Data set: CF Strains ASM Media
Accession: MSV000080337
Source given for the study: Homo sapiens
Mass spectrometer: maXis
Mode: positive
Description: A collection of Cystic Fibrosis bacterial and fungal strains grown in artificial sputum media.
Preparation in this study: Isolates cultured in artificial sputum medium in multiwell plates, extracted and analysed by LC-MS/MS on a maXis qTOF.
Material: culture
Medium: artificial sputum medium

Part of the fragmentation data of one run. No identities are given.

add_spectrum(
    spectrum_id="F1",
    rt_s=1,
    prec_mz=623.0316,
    peak_list={623.031: 100, 560.028: 12, 559.022: 14, 558.013: 30, 541.005: 18, 540.007: 71, 523.948: 13, 479.989: 12, 478.908: 12, 477.989: 44, 475.993: 34, 457.988: 9, 456.044: 14, 455.987: 30, 435.989: 9, 433.707: 14, 416.955: 19, 415.970: 33, 395.988: 12, 393.973: 42, 391.991: 11, 371.948: 12, 351.960: 20, 331.950: 14, 329.951: 11, 327.966: 11, 292.926: 8, 291.943: 11, 289.936: 15, 288.930: 10, 285.962: 13, 270.000: 14, 245.933: 9}
)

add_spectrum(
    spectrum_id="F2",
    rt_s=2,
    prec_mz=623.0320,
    peak_list={623.029: 57, 602.034: 8, 558.015: 33, 541.010: 14, 540.007: 100, 520.038: 9, 494.012: 5, 477.986: 20, 476.994: 5, 475.994: 20, 456.987: 11, 455.987: 14, 415.977: 16, 413.965: 11, 393.971: 14, 353.953: 9, 352.019: 5, 351.961: 5, 349.962: 8, 333.946: 12, 332.943: 10, 331.955: 11, 311.944: 6, 298.188: 7, 291.933: 11, 290.004: 9, 289.945: 9, 287.950: 9, 274.930: 7, 259.247: 7, 248.979: 6, 248.918: 7, 241.940: 7, 144.936: 7, 125.994: 13, 73.891: 10}
)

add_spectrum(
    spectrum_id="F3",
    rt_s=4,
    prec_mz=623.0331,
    peak_list={623.033: 100, 613.726: 8, 602.076: 10, 558.014: 34, 541.011: 10, 540.006: 81, 520.015: 11, 494.000: 13, 480.846: 8, 478.980: 12, 477.989: 45, 475.993: 22, 455.992: 27, 415.973: 14, 413.974: 13, 411.984: 8, 395.977: 13, 394.974: 10, 393.971: 28, 388.863: 9, 375.959: 8, 355.950: 9, 352.949: 10, 351.968: 14, 331.993: 8, 331.952: 25, 329.961: 15, 311.950: 9, 292.922: 10, 292.019: 9, 291.941: 12, 290.008: 7, 289.949: 11, 267.938: 11, 247.941: 9, 246.978: 11}
)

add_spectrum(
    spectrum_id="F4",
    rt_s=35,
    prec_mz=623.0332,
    peak_list={623.033: 100, 621.068: 7, 615.874: 11, 558.017: 31, 541.015: 26, 540.006: 98, 493.996: 17, 478.990: 7, 478.055: 10, 477.991: 23, 476.992: 16, 475.995: 34, 467.333: 13, 457.992: 9, 455.984: 35, 416.948: 18, 415.970: 11, 414.968: 9, 413.978: 12, 402.444: 12, 395.965: 15, 393.980: 11, 379.260: 11, 373.956: 8, 353.956: 7, 351.965: 27, 349.958: 9, 331.951: 23, 309.958: 9, 305.068: 10, 291.939: 13, 290.924: 17, 289.948: 18, 245.944: 10, 186.961: 8, 112.015: 12}
)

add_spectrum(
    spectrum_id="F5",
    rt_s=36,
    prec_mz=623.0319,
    peak_list={623.031: 76, 580.791: 8, 574.503: 9, 559.014: 11, 558.019: 27, 541.020: 11, 540.087: 7, 540.006: 100, 519.990: 6, 477.988: 59, 475.991: 16, 457.982: 10, 456.996: 7, 455.989: 13, 415.983: 20, 414.970: 12, 413.985: 14, 411.980: 8, 395.976: 6, 393.966: 19, 392.982: 8, 391.974: 11, 373.976: 9, 371.977: 12, 351.962: 17, 331.961: 16, 291.939: 6, 290.922: 6, 289.940: 7, 269.936: 9, 245.934: 5, 234.019: 8, 226.982: 6, 188.011: 12, 167.997: 8}
)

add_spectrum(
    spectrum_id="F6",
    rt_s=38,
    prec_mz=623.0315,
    peak_list={623.031: 100, 558.017: 27, 541.007: 11, 540.092: 8, 540.006: 59, 477.986: 56, 475.993: 38, 457.984: 11, 455.989: 16, 433.992: 6, 416.969: 6, 413.977: 5, 393.969: 14, 374.950: 6, 373.969: 7, 371.025: 11, 349.979: 7, 333.947: 13, 331.951: 23, 292.918: 11, 291.940: 6, 290.923: 5, 289.943: 14, 287.945: 7, 269.944: 7, 249.979: 10, 204.968: 12}
)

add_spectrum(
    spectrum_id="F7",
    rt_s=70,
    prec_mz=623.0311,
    peak_list={623.031: 57, 573.556: 9, 570.589: 11, 558.023: 25, 556.888: 9, 552.753: 10, 541.004: 18, 540.114: 9, 540.008: 100, 519.987: 10, 493.995: 10, 478.974: 8, 477.989: 51, 475.994: 35, 455.988: 30, 416.044: 9, 415.968: 16, 413.972: 22, 393.967: 46, 391.970: 12, 374.021: 8, 352.952: 9, 331.952: 15, 303.681: 8, 293.977: 9, 291.946: 9, 289.938: 9, 287.947: 15, 267.940: 8, 233.019: 9, 229.922: 10, 203.955: 10, 168.023: 8, 137.992: 10, 131.967: 8, 125.994: 18}
)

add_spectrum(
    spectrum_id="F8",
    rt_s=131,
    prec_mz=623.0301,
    peak_list={623.031: 100, 563.200: 11, 558.012: 40, 541.003: 21, 540.095: 15, 540.009: 74, 532.101: 12, 501.150: 12, 478.099: 10, 477.989: 42, 477.000: 10, 475.992: 15, 457.982: 14, 415.969: 18, 414.278: 12, 413.975: 21, 410.830: 12, 398.966: 10, 395.974: 11, 393.972: 36, 353.952: 16, 351.963: 13, 350.964: 11, 349.967: 10, 333.943: 11, 331.956: 16, 289.945: 12, 288.996: 12, 270.982: 11, 268.942: 12, 248.974: 10, 248.852: 10, 245.933: 10, 207.943: 13, 169.011: 10, 168.005: 11}
)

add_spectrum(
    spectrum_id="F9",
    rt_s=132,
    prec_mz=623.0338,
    peak_list={623.032: 100, 602.018: 10, 558.019: 30, 541.001: 32, 540.009: 67, 526.098: 10, 503.494: 13, 496.006: 10, 477.987: 44, 475.994: 22, 455.985: 21, 433.977: 9, 418.965: 13, 416.959: 13, 414.961: 10, 413.974: 19, 393.967: 20, 392.994: 11, 380.031: 9, 370.906: 12, 370.860: 11, 353.949: 18, 352.969: 9, 352.817: 13, 333.955: 11, 332.939: 10, 331.956: 13, 292.925: 9, 291.943: 10, 265.944: 9, 254.928: 10, 227.964: 11, 125.992: 20, 124.000: 21, 115.035: 11, 99.936: 13}
)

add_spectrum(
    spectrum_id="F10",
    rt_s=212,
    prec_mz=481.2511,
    peak_list={481.251: 7, 408.119: 6, 344.075: 6, 342.175: 6, 340.156: 6, 337.182: 6, 312.111: 7, 302.062: 7, 298.916: 7, 284.136: 7, 274.117: 6, 271.097: 6, 262.960: 7, 254.120: 9, 253.120: 24, 252.121: 100, 250.158: 7, 248.144: 7, 242.085: 7, 239.088: 8, 202.075: 7, 201.202: 7, 196.089: 7, 195.091: 6, 191.119: 6, 180.007: 7, 175.089: 9, 154.086: 7, 153.022: 8, 142.031: 6, 139.036: 15, 138.067: 8, 135.077: 7, 120.081: 7, 111.073: 8, 81.072: 8}
)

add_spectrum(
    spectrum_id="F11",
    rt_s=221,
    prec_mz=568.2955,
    peak_list={548.415: 17, 511.226: 19, 498.870: 15, 468.255: 13, 453.298: 14, 442.854: 16, 438.273: 14, 437.211: 24, 410.137: 16, 371.182: 16, 350.045: 13, 339.690: 15, 339.200: 22, 334.224: 16, 328.219: 25, 312.673: 16, 302.169: 14, 285.179: 16, 260.128: 16, 245.125: 16, 237.112: 13, 231.116: 16, 230.113: 100, 227.119: 16, 226.122: 16, 211.091: 18, 205.095: 14, 204.009: 20, 188.119: 15, 170.104: 15, 169.136: 28, 137.078: 16, 120.083: 19, 98.971: 15, 86.102: 23, 86.070: 20}
)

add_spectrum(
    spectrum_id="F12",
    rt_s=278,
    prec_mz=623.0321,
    peak_list={623.032: 99, 596.430: 14, 558.012: 31, 540.004: 100, 494.015: 15, 478.991: 15, 477.984: 28, 476.988: 19, 458.991: 17, 456.978: 21, 456.003: 27, 455.988: 14, 444.214: 14, 415.977: 15, 413.973: 34, 412.992: 14, 411.301: 14, 351.955: 29, 333.947: 16, 332.993: 14, 331.955: 24, 329.959: 29, 289.943: 25, 284.997: 17, 283.972: 15, 270.005: 14, 268.990: 16, 248.987: 14, 229.984: 19, 225.188: 14, 218.074: 17, 204.973: 15, 187.019: 15, 167.940: 17, 155.037: 15, 119.024: 15}
)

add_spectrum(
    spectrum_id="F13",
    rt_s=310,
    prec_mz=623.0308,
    peak_list={623.034: 100, 620.806: 13, 591.348: 11, 558.012: 20, 540.008: 85, 534.216: 11, 477.988: 32, 475.990: 16, 457.985: 13, 455.982: 15, 423.231: 11, 415.982: 19, 414.966: 11, 413.976: 39, 408.677: 11, 395.959: 14, 374.028: 14, 352.966: 13, 352.015: 18, 350.007: 13, 330.994: 11, 330.874: 13, 321.950: 11, 311.948: 20, 287.988: 15, 269.936: 11, 266.005: 13, 237.997: 15, 229.925: 10, 195.094: 12, 193.094: 12, 168.007: 14, 147.037: 13, 133.968: 12, 125.998: 13, 98.921: 14}
)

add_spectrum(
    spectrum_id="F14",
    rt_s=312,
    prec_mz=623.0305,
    peak_list={623.033: 100, 558.019: 40, 549.784: 18, 544.869: 16, 540.004: 79, 478.986: 18, 478.051: 17, 477.988: 80, 475.992: 59, 455.987: 52, 454.898: 16, 415.968: 25, 413.976: 18, 396.960: 16, 393.969: 63, 379.217: 16, 363.069: 24, 354.937: 19, 348.878: 21, 332.000: 16, 331.964: 29, 309.951: 16, 291.942: 18, 290.933: 17, 287.954: 22, 269.997: 16, 268.990: 16, 227.961: 17, 212.981: 17, 208.973: 22, 185.947: 16, 164.932: 18, 148.855: 18, 141.002: 17, 135.012: 20, 119.996: 17}
)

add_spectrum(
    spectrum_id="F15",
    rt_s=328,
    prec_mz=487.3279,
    peak_list={472.314: 6, 467.024: 4, 415.072: 8, 411.032: 7, 399.082: 12, 380.015: 7, 371.174: 9, 353.195: 4, 342.212: 8, 340.849: 7, 323.079: 10, 318.887: 6, 304.874: 7, 299.139: 8, 298.167: 7, 280.902: 8, 276.134: 6, 261.097: 10, 260.972: 9, 252.200: 7, 247.015: 8, 246.918: 15, 245.173: 34, 244.169: 100, 244.121: 12, 237.155: 7, 235.096: 11, 189.961: 11, 169.019: 6, 163.112: 9, 123.114: 9, 60.093: 9}
)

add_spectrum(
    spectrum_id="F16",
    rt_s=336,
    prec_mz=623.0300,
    peak_list={623.032: 83, 621.422: 100, 610.793: 19, 569.041: 23, 558.010: 46, 541.009: 24, 540.006: 76, 520.590: 19, 519.996: 19, 514.472: 18, 496.900: 18, 477.989: 98, 475.988: 24, 455.984: 27, 415.960: 20, 395.964: 24, 370.998: 21, 354.931: 17, 351.955: 20, 351.240: 23, 339.119: 20, 331.954: 18, 329.960: 19, 310.018: 24, 293.919: 18, 287.989: 18, 274.920: 19, 247.940: 20, 226.978: 18, 212.914: 19, 211.929: 19, 209.955: 21, 207.986: 19, 195.828: 20, 185.170: 21, 168.000: 21}
)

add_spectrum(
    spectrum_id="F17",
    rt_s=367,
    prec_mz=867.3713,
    peak_list={833.247: 3, 798.932: 3, 754.981: 4, 752.912: 3, 699.371: 3, 684.188: 3, 631.431: 3, 614.315: 3, 606.565: 3, 587.762: 4, 562.813: 3, 529.193: 3, 511.113: 3, 491.196: 3, 484.032: 4, 476.305: 3, 456.165: 6, 455.168: 19, 454.243: 4, 454.171: 34, 454.046: 4, 453.892: 4, 453.165: 100, 453.047: 5, 449.268: 4, 445.157: 3, 438.186: 11, 437.190: 10, 425.065: 4, 396.995: 4, 357.202: 4, 353.265: 3, 195.111: 4, 192.937: 3, 172.980: 4, 154.105: 3}
)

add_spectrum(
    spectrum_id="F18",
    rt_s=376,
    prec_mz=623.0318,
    peak_list={623.032: 73, 621.048: 15, 603.011: 18, 562.365: 18, 559.009: 25, 558.015: 46, 545.954: 18, 543.611: 16, 540.005: 100, 526.073: 15, 488.200: 15, 477.983: 42, 477.016: 22, 475.992: 27, 460.089: 16, 455.989: 21, 416.970: 20, 416.940: 15, 415.973: 53, 413.993: 15, 393.969: 15, 385.998: 15, 358.244: 15, 343.308: 14, 336.076: 16, 332.942: 19, 320.176: 16, 311.942: 17, 250.976: 19, 245.939: 15, 207.960: 15, 187.057: 25, 172.035: 15, 142.963: 14, 121.983: 17, 80.952: 21}
)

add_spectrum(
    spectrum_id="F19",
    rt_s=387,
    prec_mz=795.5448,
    peak_list={795.546: 100, 790.935: 9, 762.993: 9, 758.234: 9, 680.201: 11, 665.121: 10, 660.204: 9, 659.198: 10, 650.266: 9, 639.474: 14, 636.200: 16, 623.291: 9, 613.281: 9, 605.548: 11, 605.059: 9, 598.884: 10, 573.108: 10, 572.275: 9, 542.329: 13, 522.251: 10, 494.351: 10, 454.750: 11, 452.189: 9, 451.188: 9, 371.239: 10, 367.152: 12, 291.211: 9, 276.088: 11, 267.021: 14, 246.109: 11, 235.179: 10, 207.013: 17, 175.131: 9, 174.881: 15, 141.103: 12, 107.971: 17}
)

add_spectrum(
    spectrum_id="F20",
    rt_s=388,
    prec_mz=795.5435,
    peak_list={795.544: 100, 792.579: 11, 739.565: 9, 737.204: 9, 726.128: 8, 683.055: 7, 644.096: 7, 631.006: 10, 629.265: 7, 594.649: 8, 584.408: 7, 549.206: 11, 543.306: 7, 538.525: 8, 531.257: 8, 516.945: 8, 513.147: 8, 507.260: 7, 475.355: 8, 473.268: 9, 461.225: 8, 437.203: 7, 372.166: 11, 338.288: 10, 327.143: 9, 325.265: 10, 295.895: 8, 252.105: 8, 234.184: 8, 233.180: 7, 188.116: 11, 184.073: 13, 176.150: 9, 120.102: 13, 117.092: 11, 111.081: 9}
)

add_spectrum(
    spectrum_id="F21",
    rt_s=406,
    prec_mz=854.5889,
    peak_list={854.588: 100, 851.656: 31, 817.013: 20, 815.065: 25, 774.877: 23, 762.169: 22, 760.294: 26, 755.401: 25, 736.880: 21, 661.604: 27, 637.409: 40, 632.480: 25, 594.640: 23, 524.267: 22, 518.325: 43, 518.252: 30, 518.067: 22, 517.628: 29, 506.294: 27, 502.280: 27, 493.220: 22, 490.183: 29, 475.234: 29, 399.355: 23, 387.938: 23, 364.950: 30, 350.409: 37, 339.291: 62, 323.146: 21, 320.244: 23, 293.200: 19, 273.159: 20, 216.055: 25, 184.084: 34, 175.135: 39, 115.033: 36}
)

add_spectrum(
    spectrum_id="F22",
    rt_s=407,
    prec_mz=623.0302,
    peak_list={623.033: 78, 621.407: 12, 620.362: 13, 602.040: 12, 562.766: 12, 558.016: 32, 541.003: 14, 540.007: 100, 533.155: 12, 524.272: 17, 503.234: 13, 497.538: 14, 481.398: 12, 477.007: 13, 476.977: 13, 476.000: 14, 455.991: 12, 435.086: 17, 433.984: 20, 419.212: 14, 413.267: 14, 407.175: 12, 395.946: 13, 393.973: 13, 391.969: 15, 368.196: 12, 351.970: 12, 322.275: 12, 311.981: 12, 310.932: 12, 309.958: 12, 289.940: 28, 274.939: 12, 261.029: 15, 248.978: 13, 104.110: 14}
)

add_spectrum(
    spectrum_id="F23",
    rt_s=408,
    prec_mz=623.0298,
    peak_list={623.035: 100, 621.346: 13, 619.357: 16, 592.363: 16, 558.022: 18, 545.272: 14, 540.997: 32, 540.007: 60, 528.251: 12, 485.253: 13, 478.016: 26, 477.989: 48, 475.994: 20, 457.998: 12, 455.989: 21, 416.951: 14, 413.982: 18, 393.966: 30, 391.967: 13, 371.411: 15, 365.307: 20, 353.953: 14, 332.935: 13, 311.942: 13, 310.921: 14, 309.958: 16, 287.951: 12, 270.985: 13, 269.205: 14, 254.934: 13, 232.998: 13, 219.087: 14, 191.966: 13, 184.078: 15, 127.047: 13, 123.121: 17}
)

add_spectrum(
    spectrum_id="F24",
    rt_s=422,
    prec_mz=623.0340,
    peak_list={623.031: 100, 559.151: 16, 559.024: 19, 558.019: 36, 540.999: 36, 540.006: 62, 507.181: 20, 479.004: 15, 477.993: 64, 475.993: 20, 465.204: 16, 461.255: 17, 455.986: 24, 443.258: 31, 416.970: 15, 413.980: 16, 382.302: 17, 373.972: 16, 367.206: 14, 352.015: 20, 351.961: 15, 341.305: 32, 331.958: 23, 329.957: 15, 321.248: 17, 317.260: 16, 283.019: 30, 250.920: 17, 248.975: 28, 246.909: 17, 229.016: 14, 225.964: 15, 186.083: 15, 176.996: 15, 165.088: 14, 123.992: 16}
)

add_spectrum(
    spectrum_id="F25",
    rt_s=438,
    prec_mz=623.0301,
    peak_list={623.031: 100, 621.464: 20, 607.818: 13, 602.030: 13, 560.010: 12, 541.004: 21, 540.007: 98, 526.306: 13, 503.229: 14, 494.003: 12, 481.228: 15, 479.983: 16, 478.973: 13, 477.988: 25, 475.995: 33, 457.977: 21, 455.982: 20, 451.309: 17, 415.978: 16, 413.970: 13, 386.916: 14, 372.008: 15, 367.159: 13, 351.999: 21, 333.949: 23, 333.000: 15, 310.945: 16, 269.939: 15, 267.943: 20, 259.134: 18, 184.070: 14, 168.004: 13, 167.878: 17, 125.994: 18, 100.000: 17, 80.952: 16}
)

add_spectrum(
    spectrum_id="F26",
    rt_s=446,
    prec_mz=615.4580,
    peak_list={593.918: 9, 520.268: 9, 514.079: 14, 441.261: 12, 415.249: 12, 408.392: 10, 395.966: 11, 377.265: 8, 355.329: 13, 347.261: 11, 324.327: 10, 323.214: 8, 322.168: 10, 321.252: 10, 320.280: 10, 320.230: 17, 319.226: 100, 317.215: 19, 316.191: 11, 305.078: 14, 297.933: 8, 288.934: 8, 287.203: 15, 280.229: 11, 276.941: 10, 260.041: 11, 259.964: 9, 254.919: 8, 242.284: 14, 199.169: 11, 173.116: 13, 147.080: 10, 140.062: 8, 133.083: 14, 110.092: 11, 103.034: 17}
)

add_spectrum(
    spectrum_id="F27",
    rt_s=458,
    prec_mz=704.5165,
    peak_list={702.406: 9, 701.460: 10, 701.406: 18, 590.107: 8, 564.503: 23, 563.513: 19, 556.357: 8, 532.360: 9, 494.280: 9, 455.806: 8, 382.254: 10, 377.288: 8, 325.269: 8, 315.107: 11, 311.258: 9, 294.276: 8, 283.279: 10, 273.028: 12, 263.141: 10, 242.205: 8, 240.242: 10, 239.275: 12, 239.238: 8, 191.155: 9, 185.075: 18, 184.074: 100, 177.107: 13, 151.151: 10, 149.132: 14, 135.114: 20, 133.090: 24, 125.003: 11, 124.934: 14, 116.065: 11, 112.116: 12, 85.063: 12}
)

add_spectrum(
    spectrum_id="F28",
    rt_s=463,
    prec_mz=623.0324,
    peak_list={623.028: 100, 621.438: 12, 619.439: 21, 619.376: 12, 558.015: 36, 548.224: 16, 540.128: 15, 540.003: 59, 477.988: 31, 475.979: 13, 457.982: 13, 455.977: 34, 421.454: 15, 394.026: 14, 390.294: 16, 382.340: 13, 358.267: 14, 349.130: 14, 338.204: 12, 337.225: 13, 289.945: 13, 287.941: 17, 275.131: 14, 266.924: 16, 265.801: 15, 264.268: 13, 246.116: 15, 233.204: 12, 205.981: 16, 204.967: 15, 186.126: 15, 185.977: 14, 171.054: 14, 166.004: 16, 157.016: 18, 109.104: 13}
)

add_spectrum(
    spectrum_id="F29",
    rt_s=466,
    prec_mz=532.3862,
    peak_list={530.772: 71, 529.216: 86, 515.504: 67, 513.030: 56, 496.289: 85, 474.316: 82, 473.290: 82, 473.018: 63, 450.939: 56, 421.319: 64, 417.277: 78, 416.303: 67, 414.262: 63, 401.264: 53, 394.389: 63, 386.108: 53, 383.764: 64, 369.181: 53, 345.241: 60, 339.346: 83, 338.826: 56, 335.079: 65, 333.254: 57, 331.099: 78, 275.098: 71, 267.206: 56, 239.158: 64, 192.112: 71, 178.071: 100, 177.160: 63, 175.133: 53, 153.130: 85, 125.061: 69, 123.116: 72, 117.093: 64, 110.107: 58}
)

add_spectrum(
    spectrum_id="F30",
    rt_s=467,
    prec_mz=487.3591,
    peak_list={487.359: 100, 447.286: 6, 447.114: 5, 432.416: 8, 411.140: 8, 408.315: 11, 391.312: 11, 391.222: 7, 389.168: 12, 358.237: 4, 315.784: 5, 315.195: 8, 308.110: 8, 301.209: 5, 255.017: 6, 233.189: 5, 231.211: 11, 228.108: 8, 223.134: 10, 209.074: 8, 201.095: 11, 195.038: 7, 165.070: 7, 162.025: 6}
)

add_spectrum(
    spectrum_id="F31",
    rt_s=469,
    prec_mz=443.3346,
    peak_list={443.332: 100, 441.299: 11, 424.332: 7, 417.391: 9, 409.891: 6, 400.242: 7, 367.278: 8, 342.338: 9, 341.313: 12, 340.328: 22, 336.168: 9, 298.991: 8, 298.290: 6, 298.266: 11, 296.826: 10, 290.128: 11, 283.262: 18, 282.132: 12, 264.267: 10, 261.145: 7, 255.131: 7, 254.246: 9, 251.055: 8, 244.817: 9, 236.057: 6, 201.157: 8, 201.008: 11, 191.966: 11, 181.164: 10, 172.033: 8, 168.085: 9, 144.080: 11, 112.991: 15, 102.091: 15}
)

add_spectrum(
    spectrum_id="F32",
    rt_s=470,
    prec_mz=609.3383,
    peak_list={609.338: 100, 607.347: 4, 601.924: 3, 600.988: 2, 600.656: 2, 593.148: 3, 575.309: 3, 551.356: 3, 521.034: 3, 512.332: 5, 488.407: 3, 444.311: 5, 434.167: 6, 411.100: 4, 372.769: 4, 367.221: 6, 364.218: 6, 360.332: 4, 355.069: 5, 326.320: 4, 323.214: 5, 292.945: 3, 274.123: 5, 241.905: 3, 240.242: 5, 199.034: 5, 184.076: 4, 183.173: 7, 183.106: 5, 155.020: 3, 137.132: 3, 131.085: 4, 125.096: 6}
)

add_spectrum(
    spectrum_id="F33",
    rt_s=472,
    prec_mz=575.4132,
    peak_list={575.411: 100, 573.484: 6, 555.359: 8, 541.274: 11, 538.498: 10, 522.365: 7, 513.331: 14, 495.275: 8, 477.269: 10, 476.244: 7, 462.960: 7, 442.440: 13, 415.229: 9, 399.320: 7, 379.172: 10, 379.124: 11, 371.155: 8, 359.174: 8, 328.093: 8, 321.237: 7, 288.194: 8, 277.222: 11, 264.907: 9, 255.236: 11, 249.159: 8, 233.110: 12, 198.874: 7, 194.988: 14, 184.073: 13, 179.112: 11, 141.077: 17, 119.085: 13, 104.106: 14, 78.028: 9}
)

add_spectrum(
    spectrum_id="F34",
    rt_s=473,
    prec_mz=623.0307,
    peak_list={623.032: 89, 620.436: 27, 620.375: 22, 619.461: 18, 617.398: 18, 602.032: 16, 559.023: 23, 558.019: 43, 541.003: 31, 539.999: 100, 495.996: 17, 478.042: 16, 477.985: 54, 475.987: 18, 439.434: 15, 424.864: 17, 415.973: 17, 414.953: 22, 413.981: 16, 393.974: 24, 373.953: 16, 372.036: 17, 351.947: 26, 343.703: 15, 342.201: 16, 340.210: 15, 323.257: 16, 307.960: 18, 289.931: 21, 275.118: 16, 217.129: 18, 206.977: 21, 203.964: 16, 171.105: 16, 145.019: 18, 87.997: 17}
)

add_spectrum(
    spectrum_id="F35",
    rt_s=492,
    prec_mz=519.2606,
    peak_list={519.259: 100, 517.320: 9, 517.252: 6, 516.299: 7, 503.225: 8, 502.860: 6, 478.342: 5, 419.241: 10, 388.796: 12, 381.186: 8, 371.266: 10, 368.337: 6, 366.714: 5, 364.173: 10, 363.167: 31, 362.841: 10, 360.339: 12, 335.290: 10, 308.120: 9, 307.224: 7, 307.103: 12, 277.172: 11, 269.061: 6, 264.270: 11, 261.212: 8, 251.045: 7, 187.073: 6, 179.144: 10, 165.134: 14, 149.129: 10, 143.972: 10, 136.056: 12}
)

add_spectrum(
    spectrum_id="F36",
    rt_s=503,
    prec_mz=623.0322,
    peak_list={623.030: 100, 621.427: 16, 620.449: 15, 620.384: 17, 616.633: 15, 575.227: 17, 558.021: 73, 541.033: 18, 540.104: 16, 540.006: 76, 477.983: 44, 458.005: 16, 457.974: 22, 440.217: 18, 416.970: 21, 416.000: 24, 415.978: 15, 392.977: 15, 392.335: 17, 373.986: 18, 373.210: 15, 369.234: 17, 354.282: 20, 353.270: 25, 331.948: 15, 314.204: 20, 308.926: 15, 302.009: 18, 288.934: 17, 229.798: 15, 226.978: 16, 184.071: 30, 112.089: 15, 105.983: 17, 100.119: 19, 95.086: 16}
)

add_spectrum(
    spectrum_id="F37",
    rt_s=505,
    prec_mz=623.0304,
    peak_list={623.032: 82, 621.429: 34, 617.626: 22, 558.017: 28, 541.000: 25, 540.072: 31, 540.012: 88, 477.989: 69, 476.002: 26, 455.987: 21, 396.995: 24, 394.966: 21, 393.969: 53, 358.929: 30, 353.953: 21, 353.264: 40, 350.960: 27, 334.955: 24, 316.930: 20, 312.006: 25, 307.719: 22, 296.251: 23, 294.222: 27, 293.163: 25, 293.129: 20, 264.269: 47, 262.750: 22, 249.078: 21, 200.903: 27, 200.129: 23, 197.093: 30, 184.075: 100, 135.998: 21, 118.085: 20, 103.006: 25, 86.096: 27}
)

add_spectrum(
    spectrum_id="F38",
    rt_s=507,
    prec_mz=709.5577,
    peak_list={692.392: 5, 565.527: 4, 549.472: 5, 465.349: 4, 423.202: 5, 403.266: 5, 397.213: 6, 382.289: 6, 381.285: 5, 380.283: 22, 380.213: 4, 380.073: 4, 379.280: 66, 378.325: 5, 367.967: 5, 361.253: 5, 355.278: 8, 354.275: 23, 353.264: 100, 352.944: 8, 352.750: 6, 349.160: 5, 345.984: 4, 297.710: 4, 294.243: 5, 283.071: 7, 243.292: 6, 222.149: 7, 219.175: 7, 207.135: 5, 186.077: 8, 185.075: 6, 184.074: 7, 174.983: 7, 133.086: 6, 115.125: 6}
)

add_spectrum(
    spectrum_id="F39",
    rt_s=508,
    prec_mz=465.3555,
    peak_list={465.352: 100, 463.302: 16, 440.864: 9, 439.405: 8, 418.362: 8, 415.124: 14, 412.366: 9, 390.271: 7, 369.357: 7, 368.355: 13, 366.181: 13, 353.259: 10, 353.228: 9, 350.260: 11, 349.203: 13, 328.316: 12, 322.346: 12, 311.291: 40, 311.149: 6, 304.887: 8, 282.285: 7, 277.838: 7, 275.150: 12, 274.060: 13, 268.143: 7, 250.960: 9, 239.149: 11, 231.144: 11, 213.172: 9, 202.965: 7, 195.133: 8, 188.949: 8, 183.047: 11, 169.091: 8, 167.035: 9, 137.101: 14}
)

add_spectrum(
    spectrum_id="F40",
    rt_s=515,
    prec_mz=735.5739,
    peak_list={732.516: 4, 695.472: 4, 679.392: 4, 597.518: 5, 597.473: 11, 592.635: 4, 592.586: 5, 592.533: 7, 591.534: 7, 575.493: 4, 382.295: 6, 381.206: 4, 380.284: 33, 379.281: 100, 378.080: 4, 376.312: 6, 375.232: 6, 358.233: 5, 348.336: 4, 344.396: 5, 340.318: 4, 335.326: 4, 331.229: 4, 325.208: 4, 323.164: 4, 304.159: 5, 296.299: 5, 250.746: 4, 208.838: 4, 204.089: 4, 194.051: 4, 184.074: 36, 174.132: 4, 164.008: 5, 147.114: 5, 117.095: 4}
)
